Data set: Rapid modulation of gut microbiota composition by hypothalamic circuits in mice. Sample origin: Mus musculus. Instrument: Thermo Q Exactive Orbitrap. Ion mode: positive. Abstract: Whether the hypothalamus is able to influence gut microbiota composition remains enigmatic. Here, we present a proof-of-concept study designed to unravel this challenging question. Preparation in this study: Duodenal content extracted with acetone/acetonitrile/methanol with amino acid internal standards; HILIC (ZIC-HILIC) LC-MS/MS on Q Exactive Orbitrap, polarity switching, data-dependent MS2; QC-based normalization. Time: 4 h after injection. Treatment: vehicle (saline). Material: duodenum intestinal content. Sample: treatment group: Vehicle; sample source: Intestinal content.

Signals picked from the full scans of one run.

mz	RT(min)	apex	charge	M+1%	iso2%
99.055	3.43	3.7e4	-	-	-
208.064	3.48	3.3e5	-	-	-
190.071	3.48	2.5e5	-	-	-
283.103	3.48	2.2e5	-	-	-
210.149	3.48	2.1e5	-	-	-
113.071	3.48	2.0e5	-	-	-
387.169	3.48	9.9e4	-	-	-
397.244	3.48	6.0e4	-	-	-
423.198	3.53	7.2e5	1	20	-
240.036	3.53	6.0e5	1	8	8
238.159	3.53	1.9e5	-	-	-
176.038	3.53	1.7e5	-	-	-
104.053	3.53	1.3e5	-	-	-
134.027	3.53	9.6e4	-	-	-
373.208	3.53	8.1e4	-	-	-
256.300	3.53	5.5e4	-	-	-
84.057	3.59	6.0e5	-	-	-
180.138	3.59	5.8e5	1	12	-
370.368	3.59	4.7e5	-	-	-
83.058	3.59	4.7e5	-	-	-
718.538	3.59	3.7e5	1	45	-
207.186	3.59	3.6e5	-	-	-
320.295	3.59	1.4e5	-	-	-
716.522	3.59	1.1e5	-	-	-
204.175	3.59	1.1e5	-	-	-
395.167	3.59	1.1e5	-	-	-
382.331	3.59	1.1e5	-	-	-
615.350	3.59	7.0e4	-	-	-
244.129	3.59	6.5e4	-	-	-
454.266	3.59	6.4e4	-	-	-
302.171	3.59	6.0e4	-	-	-
486.291	3.59	3.7e4	-	-	-
203.139	3.59	3.3e4	-	-	-
276.101	3.59	3.1e4	-	-	-
258.279	3.65	8.4e5	-	-	-
140.071	3.65	6.8e5	-	-	-
690.506	3.65	4.7e5	1	42	-
353.083	3.65	4.0e5	-	-	-
343.197	3.65	2.6e5	-	-	-
192.175	3.65	2.3e5	-	-	-
240.123	3.65	1.9e5	-	-	-
367.238	3.65	1.7e5	-	-	-
256.263	3.65	1.7e5	-	-	-
241.170	3.65	1.2e5	-	-	-
331.161	3.65	1.0e5	-	-	-
106.052	3.65	8.5e4	-	-	-
103.955	3.65	8.4e4	-	-	-
220.169	3.65	7.8e4	-	-	-
393.151	3.65	7.2e4	-	-	-
512.267	3.65	7.1e4	-	-	-
441.223	3.65	5.7e4	-	-	-
399.223	3.65	5.5e4	-	-	-
108.081	3.65	4.9e4	-	-	-
105.953	3.65	4.1e4	-	-	-
152.058	3.65	3.2e4	-	-	-
81.026	3.65	2.8e4	-	-	-
115.050	3.70	6.7e5	-	-	-
193.170	3.70	2.6e5	-	-	-
632.357	3.70	2.0e5	-	-	-
257.113	3.70	1.9e5	-	-	-
647.339	3.70	1.8e5	1	31	-
204.102	3.70	1.0e5	-	-	-
131.016	3.70	7.8e4	-	-	-
285.196	3.70	7.2e4	-	-	-
312.289	3.70	3.6e4	-	-	-
228.268	3.76	1.4e6	1	17	-
152.050	3.76	1.0e6	-	-	-
74.096	3.76	9.3e5	-	-	-
234.079	3.76	4.7e5	-	-	-
306.111	3.76	2.5e5	-	-	-
110.060	3.76	2.2e5	-	-	-
154.123	3.76	2.2e5	-	-	-
442.368	3.76	1.8e5	-	-	-
154.061	3.76	1.5e5	-	-	-
433.229	3.76	1.4e5	-	-	-
125.096	3.76	1.4e5	-	-	-
219.080	3.76	1.1e5	-	-	-
167.081	3.76	1.1e5	-	-	-
369.215	3.76	7.3e4	-	-	-
387.223	3.76	6.9e4	-	-	-
206.154	3.76	6.5e4	-	-	-
219.185	3.76	6.5e4	-	-	-
720.546	3.76	4.6e4	-	-	-
154.046	3.76	4.5e4	-	-	-
68.050	3.76	3.9e4	-	-	-
91.058	3.76	3.7e4	-	-	-
513.300	3.76	3.3e4	-	-	-
97.040	3.76	3.2e4	-	-	-
420.331	3.76	3.2e4	-	-	-
221.110	3.81	1.3e6	-	-	-
464.282	3.81	8.6e5	-	-	-
482.293	3.81	7.0e5	1	29	-
426.373	3.81	4.4e5	1	34	-
384.144	3.81	4.4e5	-	-	-
194.118	3.81	2.8e5	-	-	-
144.175	3.81	2.4e5	-	-	-
227.154	3.81	1.9e5	1	17	-
152.107	3.81	1.7e5	-	-	-
412.357	3.81	1.6e5	-	-	-
178.159	3.81	1.6e5	-	-	-
446.224	3.81	1.5e5	-	-	-
393.223	3.81	1.4e5	-	-	-
424.357	3.81	1.2e5	-	-	-
659.482	3.81	1.1e5	2	84	-
609.397	3.81	1.1e5	-	-	-
316.186	3.81	1.0e5	-	-	-
271.180	3.81	9.8e4	-	-	-
215.154	3.81	8.2e4	-	-	-
182.081	3.81	7.8e4	-	-	-
414.358	3.81	7.4e4	-	-	-
692.514	3.81	7.2e4	-	-	-
294.227	3.81	7.1e4	-	-	-
498.324	3.81	6.8e4	-	-	-
86.024	3.81	4.1e4	-	-	-
217.133	3.81	4.1e4	-	-	-
166.097	3.81	3.2e4	-	-	-
318.148	3.81	3.1e4	-	-	-
84.081	3.86	1.4e6	-	-	-
286.176	3.86	2.8e5	-	-	-
496.313	3.86	1.9e5	-	-	-
428.352	3.86	1.4e5	-	-	-
244.118	3.86	8.8e4	-	-	-
212.128	3.86	5.8e4	-	-	-
645.465	3.86	5.6e4	-	-	-
85.061	3.86	3.9e4	-	-	-
550.340	3.86	3.7e4	-	-	-
248.175	3.86	2.9e4	-	-	-
416.388	3.92	6.3e5	-	-	-
179.154	3.92	2.6e5	-	-	-
326.207	3.92	2.2e5	-	-	-
205.170	3.92	1.8e5	-	-	-
196.108	3.92	1.7e5	-	-	-
517.362	3.92	1.2e5	-	-	-
392.173	3.92	9.7e4	-	-	-
183.076	3.92	7.3e4	-	-	-
400.342	3.92	5.8e4	-	-	-
196.133	3.92	5.7e4	-	-	-
95.057	3.92	5.4e4	-	-	-
181.053	3.92	5.1e4	-	-	-
92.037	3.92	5.0e4	-	-	-
442.229	3.92	4.8e4	-	-	-
442.265	3.92	4.8e4	-	-	-
388.305	3.92	3.7e4	-	-	-
97.063	3.92	3.3e4	-	-	-
280.263	3.92	2.9e4	-	-	-
213.138	3.97	1.4e5	1	20	-
164.143	3.97	9.9e4	-	-	-
195.113	3.97	9.8e4	-	-	-
192.138	3.97	7.5e4	-	-	-
198.128	3.97	5.2e4	-	-	-
129.331	3.97	5.0e4	-	-	-
349.248	3.97	4.9e4	-	-	-
83.051	3.97	4.9e4	-	-	-
203.118	3.97	4.2e4	-	-	-
230.165	3.97	4.0e4	-	-	-
456.281	3.97	3.5e4	-	-	-
138.066	3.97	3.1e4	-	-	-
185.092	3.97	3.0e4	-	-	-
197.092	3.97	2.9e4	-	-	-
155.154	4.03	8.5e5	-	-	-
60.045	4.03	3.8e5	-	-	-
269.165	4.03	3.6e5	-	-	-
257.164	4.03	3.1e5	-	-	-
465.285	4.03	2.5e5	1	15	-
218.165	4.03	2.1e5	-	-	-
517.370	4.03	1.3e5	1	25	-
176.143	4.03	1.1e5	-	-	-
580.243	4.03	1.0e5	-	-	-
403.164	4.03	9.7e4	-	-	-
211.108	4.03	8.9e4	-	-	-
545.293	4.03	8.7e4	-	-	-
414.234	4.03	5.5e4	-	-	-
71.060	4.03	4.3e4	-	-	-
522.286	4.03	3.7e4	-	-	-
123.092	4.03	3.1e4	-	-	-
195.088	4.03	2.7e4	-	-	-
212.118	4.08	1.3e6	1	14	-
226.122	4.08	9.5e5	-	-	-
196.112	4.08	7.0e5	-	-	-
186.222	4.08	7.0e5	1	14	-
222.185	4.08	3.1e5	-	-	-
165.139	4.08	2.6e5	-	-	-
83.040	4.08	2.2e5	-	-	-
83.081	4.08	1.5e5	-	-	-
503.315	4.08	1.3e5	1	22	-
175.123	4.08	1.3e5	-	-	-
384.186	4.08	1.2e5	-	-	-
227.139	4.08	1.2e5	-	-	-
81.043	4.08	1.2e5	-	-	-
279.206	4.08	1.1e5	-	-	-
199.123	4.08	9.1e4	-	-	-
83.053	4.08	5.2e4	-	-	-
204.113	4.08	4.3e4	-	-	-
158.092	4.08	4.0e4	-	-	-
199.181	4.08	3.5e4	-	-	-
126.055	4.14	4.9e5	-	-	-
142.159	4.14	3.6e5	-	-	-
184.112	4.14	1.3e5	-	-	-
531.326	4.14	1.2e5	-	-	-
165.127	4.14	1.0e5	-	-	-
